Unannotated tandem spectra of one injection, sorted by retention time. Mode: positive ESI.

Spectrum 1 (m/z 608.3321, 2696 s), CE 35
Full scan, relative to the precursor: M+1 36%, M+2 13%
mz,intensity
554.9057,100
235.0775,6
293.0233,5
590.3106,5
249.0421,4
527.0532,4
190.9374,4
278.9637,4
323.0522,4
572.6103,4
381.0747,3
513.0448,3
336.9941,3
203.0931,3

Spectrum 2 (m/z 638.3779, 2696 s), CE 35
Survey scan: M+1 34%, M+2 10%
mz,intensity
585.0878,100
235.0133,9
542.9461,8
191.0422,8
323.0851,7
279.0577,7
367.1691,4

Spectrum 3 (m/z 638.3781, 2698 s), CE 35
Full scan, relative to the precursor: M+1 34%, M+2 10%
mz,intensity
585.0772,100
235.0056,9
542.9307,8
278.9078,7
191.0467,7
322.9224,6
367.0350,5
411.0233,3

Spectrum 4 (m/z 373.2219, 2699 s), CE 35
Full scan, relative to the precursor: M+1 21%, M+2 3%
mz,intensity
211.1212,100
193.1368,27
175.1364,15
135.0545,14
119.0281,9

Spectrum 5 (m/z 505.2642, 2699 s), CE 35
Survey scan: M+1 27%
mz,intensity
320.9333,100
338.8525,96
453.0983,42
488.1463,33
162.9422,30
373.8663,19
320.2274,16
377.0862,16
312.8334,13
308.9915,13
489.0331,10
442.7680,9
302.9883,9
145.0140,7

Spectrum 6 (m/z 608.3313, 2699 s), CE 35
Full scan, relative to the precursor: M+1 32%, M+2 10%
mz,intensity
555.0654,100
554.4359,17
235.0182,8
278.9398,6
527.0541,6
590.2745,5
191.0296,5
249.0783,5
513.0573,5
293.1163,4
381.0048,4
336.9932,4
323.1564,4
335.0405,3

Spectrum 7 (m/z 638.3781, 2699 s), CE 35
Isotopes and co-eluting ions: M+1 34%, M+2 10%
mz,intensity
586.2663,100
585.5428,33
544.1103,11
190.9470,7
234.8987,6
323.0153,5
279.0627,5
368.0845,5
324.0448,4
280.0114,4
621.3365,4
236.0718,4

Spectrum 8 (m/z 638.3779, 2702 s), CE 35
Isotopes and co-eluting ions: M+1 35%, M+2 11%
mz,intensity
585.0064,100
234.9564,10
543.1089,9
190.9892,8
278.9172,7
322.9730,7
366.9850,4
411.0454,3

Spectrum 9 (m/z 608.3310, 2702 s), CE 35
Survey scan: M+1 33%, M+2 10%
mz,intensity
554.9062,100
235.0047,7
190.9815,5
293.0823,5
248.9798,5
278.9982,5
527.1348,5
590.2834,4
512.8533,4
323.0782,3
337.0845,3
381.0698,3

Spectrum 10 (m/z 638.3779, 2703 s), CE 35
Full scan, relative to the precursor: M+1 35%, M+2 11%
mz,intensity
585.9765,100
544.1599,7
234.8862,5
621.2349,4
190.8931,4
323.9482,4
236.1163,4
279.9827,4
278.9929,3
323.0125,3

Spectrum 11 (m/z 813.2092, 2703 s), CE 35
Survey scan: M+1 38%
mz,intensity
519.0930,100
651.0939,64
271.0522,52
433.1617,6
565.1358,4

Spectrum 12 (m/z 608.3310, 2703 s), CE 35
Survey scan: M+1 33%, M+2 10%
mz,intensity
555.9734,100
555.3163,29
591.2230,10
528.0945,6
514.0453,5
248.9932,4
279.9594,4
236.0590,4
293.0044,4
235.0206,4
337.9619,4
294.0323,3
250.0515,3
381.9584,3

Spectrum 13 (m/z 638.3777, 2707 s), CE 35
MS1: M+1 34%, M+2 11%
mz,intensity
586.0232,100
621.2955,13
271.1057,5
544.2249,5
234.9870,5
190.9830,4
236.0412,4
272.0851,4
278.8505,3

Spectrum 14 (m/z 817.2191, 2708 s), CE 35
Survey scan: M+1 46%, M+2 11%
mz,intensity
317.1143,100
479.0945,90
339.1018,40
655.1235,25
359.1033,23
321.0585,13
654.2852,12
637.2399,8
799.2274,8
461.1141,5
798.3940,4
287.0741,4
493.1669,4
521.0573,4

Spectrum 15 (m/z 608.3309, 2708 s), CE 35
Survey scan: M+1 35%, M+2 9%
mz,intensity
556.0184,100
591.3657,39
555.1749,14
528.0988,7
279.2714,5
191.0149,5
235.0878,4
280.1049,4
322.8406,4
323.9684,4
203.0803,3
573.1787,3
379.9974,3

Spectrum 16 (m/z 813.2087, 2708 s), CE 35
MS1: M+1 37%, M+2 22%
mz,intensity
519.0599,100
651.0717,65
271.0569,46
433.1129,6
403.1156,4
795.2937,3

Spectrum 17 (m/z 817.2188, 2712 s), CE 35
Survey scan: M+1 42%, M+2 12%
mz,intensity
317.1116,100
479.0353,87
339.0257,45
359.1155,23
655.1948,16
321.2065,11
798.9776,9
461.2539,8
654.5776,8
302.0235,4
637.1796,4
383.1808,4

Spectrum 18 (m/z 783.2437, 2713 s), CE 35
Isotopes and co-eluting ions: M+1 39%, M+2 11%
mz,intensity
751.4468,100
653.1362,89
651.1597,77
535.2485,59
271.1101,58
765.2766,54
519.1750,44
747.0154,26
750.4163,24
263.2215,23
403.1534,17
764.2316,16
255.0285,16
489.2135,11

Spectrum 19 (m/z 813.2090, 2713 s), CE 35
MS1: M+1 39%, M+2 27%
mz,intensity
519.1185,100
651.2033,62
271.1165,39
433.1470,6
403.1979,4

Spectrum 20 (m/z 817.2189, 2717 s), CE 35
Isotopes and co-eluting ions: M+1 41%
mz,intensity
317.1364,100
479.1040,94
339.1041,42
654.9390,28
359.0987,19
799.2477,10
321.1414,8
461.1245,7
637.2031,5
302.1220,4
521.2007,3

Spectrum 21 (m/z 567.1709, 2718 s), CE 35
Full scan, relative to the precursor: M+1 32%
mz,intensity
405.0560,100
549.2347,65
435.0870,47
272.2233,45
548.5880,36
434.1390,27
273.2053,24
271.0768,23
531.3157,22
315.0330,20
433.0520,19
369.1324,14
513.0009,14
521.1790,13

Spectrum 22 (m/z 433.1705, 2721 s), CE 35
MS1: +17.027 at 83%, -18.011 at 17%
mz,intensity
396.9919,100
271.0687,35
415.1847,19
398.0479,7
173.1401,7
373.1753,6
309.1833,4
166.9645,4
423.7151,4
218.9431,4
386.9865,4
231.1343,3

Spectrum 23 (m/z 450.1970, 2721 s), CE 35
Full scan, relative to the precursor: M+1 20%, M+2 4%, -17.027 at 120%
mz,intensity
433.1169,100
167.0885,98
415.0686,43
432.3705,42
396.8674,26
414.4342,23
373.2208,22
185.0602,10
288.1267,10
440.9365,8
139.1783,6
387.2640,6
173.0221,5
285.2251,5

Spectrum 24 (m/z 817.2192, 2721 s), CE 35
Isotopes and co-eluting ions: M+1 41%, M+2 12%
mz,intensity
317.1034,100
479.0491,90
480.0350,82
318.1680,48
339.0860,43
656.1492,36
340.1050,27
799.3679,15
360.2180,14
655.1513,13
800.2076,11
302.0371,8
637.4485,8
359.1170,7

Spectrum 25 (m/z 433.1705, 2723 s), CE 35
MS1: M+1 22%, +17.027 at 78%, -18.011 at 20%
mz,intensity
397.0006,100
398.0911,39
415.0925,10
271.1115,6
354.8050,4

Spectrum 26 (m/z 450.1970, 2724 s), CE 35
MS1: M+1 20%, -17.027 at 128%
mz,intensity
167.0750,100
433.0110,99
432.3315,61
414.9038,54
373.1816,22
396.7416,12
406.1521,9
392.2306,7
288.1132,7
249.0934,6
184.9512,6
420.3184,5
393.3189,5
139.0760,5

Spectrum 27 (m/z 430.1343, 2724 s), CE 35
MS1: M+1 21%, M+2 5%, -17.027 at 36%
mz,intensity
394.9711,100
411.1842,85
413.0599,63
231.0794,53
161.0528,51
363.8148,44
146.9236,44
248.0725,38
371.7665,27
301.3123,25
312.3638,25
204.9296,24
209.0617,23
302.0607,23

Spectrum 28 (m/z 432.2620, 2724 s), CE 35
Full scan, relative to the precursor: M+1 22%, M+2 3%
mz,intensity
396.9591,100

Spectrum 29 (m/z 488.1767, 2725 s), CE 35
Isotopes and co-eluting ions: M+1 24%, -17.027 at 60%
mz,intensity
470.6954,100
469.9580,85
306.9658,67
402.0806,48
288.9179,43
234.9983,27
444.1322,24
279.1201,17
162.9829,14
147.0798,13
190.9181,10
439.9576,10
397.3899,10
400.9646,9

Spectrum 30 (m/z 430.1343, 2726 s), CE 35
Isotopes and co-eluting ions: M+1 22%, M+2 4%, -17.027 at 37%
mz,intensity
394.8032,100
249.0185,73
230.9169,62
376.8731,44
248.1858,18
411.2938,10
189.0366,9
126.9158,8
293.1050,8
375.9063,5
358.7973,5
144.8494,4
272.9964,4
212.8798,3

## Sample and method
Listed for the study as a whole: Petroselinum crispum, blank sample
Mass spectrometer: LTQ-FT (Thermo Fisher Scientific)
Sample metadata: treatment: greenhouse grown, 15N labeled; cultivar: Paramount; tissue: shoot; organism: Petroselinum crispum
Data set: LC-MS analysis of parsley
